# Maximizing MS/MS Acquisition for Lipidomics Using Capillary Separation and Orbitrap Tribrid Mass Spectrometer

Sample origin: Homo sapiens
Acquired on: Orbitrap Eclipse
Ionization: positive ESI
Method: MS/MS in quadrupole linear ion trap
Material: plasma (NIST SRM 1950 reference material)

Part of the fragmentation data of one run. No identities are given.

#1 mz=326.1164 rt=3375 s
56.954 9
58.958 28
62.051 1
68.997 2
70.957 8
83.061 3
87.973 5
89.059 4
95.109 2
96.967 3
100.010 2
108.959 2
117.035 3
121.094 6
123.004 4
127.070 1
137.175 1
164.042 2
165.176 2
182.983 6
192.092 2
197.182 1
208.035 2
209.254 2
213.217 1
224.192 1
227.020 2
227.899 3
241.992 100
244.119 1
251.877 2
266.071 5
280.898 2
281.232 2
284.023 11
308.068 2

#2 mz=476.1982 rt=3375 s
73.960 14
81.058 27
88.083 24
123.143 29
142.020 100
148.985 48
150.929 25
166.974 27
167.953 15
168.923 17
202.114 27
222.006 43
223.130 36
223.898 28
225.085 27
226.084 35
226.791 16
227.207 22
239.091 38
240.140 19
241.027 43
242.183 32
284.207 26
297.014 23
297.683 15
298.116 23
299.214 15
300.134 34
301.068 31
302.174 24
315.229 21
370.085 15
370.961 19
372.093 50
379.057 20
461.361 16

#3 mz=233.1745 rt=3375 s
56.965 100
58.950 18
67.019 8
68.996 7
73.888 6
83.058 8
84.967 6
93.022 9
95.002 24
105.022 32
107.012 22
110.841 5
116.894 10
119.125 13
121.068 31
129.015 5
130.897 13
135.115 17
137.093 6
145.056 6
149.023 20
151.028 9
158.984 22
159.878 5
161.063 19
170.873 9
172.815 5
173.174 13
177.093 62
178.019 23
187.144 15
190.931 20
204.907 8
214.785 7
215.128 32
217.118 10

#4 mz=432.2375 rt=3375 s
71.105 4
72.993 5
73.905 27
91.042 7
98.898 15
119.003 100
123.134 4
132.905 6
135.136 42
166.003 10
169.006 5
185.129 7
187.133 5
209.201 5
225.201 4
228.971 4
255.082 6
268.095 4
281.201 10
282.048 5
312.293 7
317.097 4
327.191 4
333.334 5
346.051 10
355.282 12
359.935 6
360.691 4
361.047 5
361.734 12
362.147 7
371.227 4
371.659 4
372.355 6
397.333 5
415.172 10

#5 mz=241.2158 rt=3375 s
55.010 46
56.990 100
66.962 26
69.011 88
71.042 33
73.003 23
80.993 20
83.042 60
84.947 18
93.029 36
95.025 30
97.128 59
99.072 27
100.107 14
104.962 63
109.022 24
110.983 22
113.010 29
114.041 16
121.095 40
125.037 51
135.111 15
136.986 16
139.101 18
144.986 14
147.054 16
149.156 17
153.000 29
157.055 24
158.921 23
177.061 20
181.140 18
185.014 57
195.040 19
213.059 37
223.109 73

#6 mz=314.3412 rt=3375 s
54.948 90
55.938 1
56.974 8
57.962 2
71.060 3
72.927 1
79.012 4
81.946 1
83.106 1
84.979 2
86.101 1
91.068 100
92.038 48
95.100 2
99.036 13
100.048 3
111.058 2
123.042 2
125.041 2
135.123 1
148.980 39
149.993 29
152.976 5
159.098 1
225.076 100
226.130 3
241.155 2
242.047 2
279.184 1
295.900 1
296.226 1

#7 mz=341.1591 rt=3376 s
57.011 15
57.934 5
71.052 12
72.993 38
73.991 8
85.057 15
88.056 5
91.060 100
91.968 26
92.988 5
97.000 6
99.039 60
99.972 39
102.050 4
109.074 6
116.986 6
123.146 5
136.967 4
141.135 4
150.006 4
157.064 4
161.108 4
165.069 5
195.205 4
219.150 4
239.931 9
245.961 7
282.091 4
286.170 7
288.068 5
293.146 4
296.064 8
299.954 4
314.161 7
324.230 6
325.908 37

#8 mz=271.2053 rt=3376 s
54.933 29
56.908 52
68.892 15
71.009 33
81.013 33
83.031 27
84.956 20
88.029 52
94.905 31
97.017 28
99.073 51
100.976 15
104.953 17
109.107 35
121.053 18
123.148 17
130.044 31
133.051 28
135.063 23
142.062 89
145.124 29
147.081 37
151.082 15
155.106 24
158.931 33
165.119 19
197.071 23
201.082 16
211.147 19
212.080 16
213.230 15
215.008 23
225.183 30
229.084 100
243.226 16
253.075 39

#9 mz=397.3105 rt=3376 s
57.005 99
67.004 24
68.938 17
71.014 43
81.025 44
83.042 30
85.062 34
89.009 25
94.864 32
97.041 26
107.025 22
111.092 27
119.083 18
123.059 23
125.077 24
127.083 24
137.149 31
142.059 20
149.143 14
155.183 15
169.071 17
197.021 20
215.138 22
226.892 20
239.025 27
258.756 14
267.107 14
279.132 18
283.133 41
291.235 17
303.024 31
319.019 18
337.071 17
355.854 100
369.743 76
379.283 43

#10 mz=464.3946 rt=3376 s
72.986 14
74.032 8
91.043 15
91.911 2
93.076 3
102.027 2
149.021 8
150.946 4
167.079 5
168.027 3
171.120 9
199.041 7
201.973 7
223.277 6
226.979 3
283.990 2
327.155 4
340.802 2
341.147 5
342.097 6
342.953 14
344.031 2
358.895 16
359.208 9
359.667 3
360.086 20
360.983 100
397.901 2
408.037 2
429.054 3
431.087 40
435.436 4
444.231 2
446.913 3
447.302 8
454.216 3

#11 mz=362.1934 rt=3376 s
56.953 32
81.003 2
85.021 2
89.100 2
96.937 2
99.038 2
101.941 3
107.983 2
114.944 2
121.093 4
122.944 3
143.133 1
148.991 100
149.928 2
166.981 4
170.041 1
187.051 2
202.923 2
204.958 2
207.037 2
213.154 2
221.056 2
222.981 2
226.909 3
234.229 1
243.235 1
250.952 9
265.229 2
268.975 1
284.045 1
302.934 2
313.324 1
316.960 3
335.066 4
345.289 3
345.938 1

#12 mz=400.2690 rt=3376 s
56.996 79
79.944 27
81.030 46
87.960 33
97.079 40
111.040 29
121.090 28
123.025 37
135.148 28
144.883 24
146.976 25
147.860 26
148.945 38
150.150 27
151.156 100
152.125 30
159.179 20
169.042 20
178.969 25
199.044 56
200.943 38
226.998 48
235.059 32
248.781 23
250.263 43
267.073 37
277.265 31
278.108 28
295.286 44
296.209 72
303.134 34
341.119 29
347.954 44
359.847 67
373.864 24
383.308 95
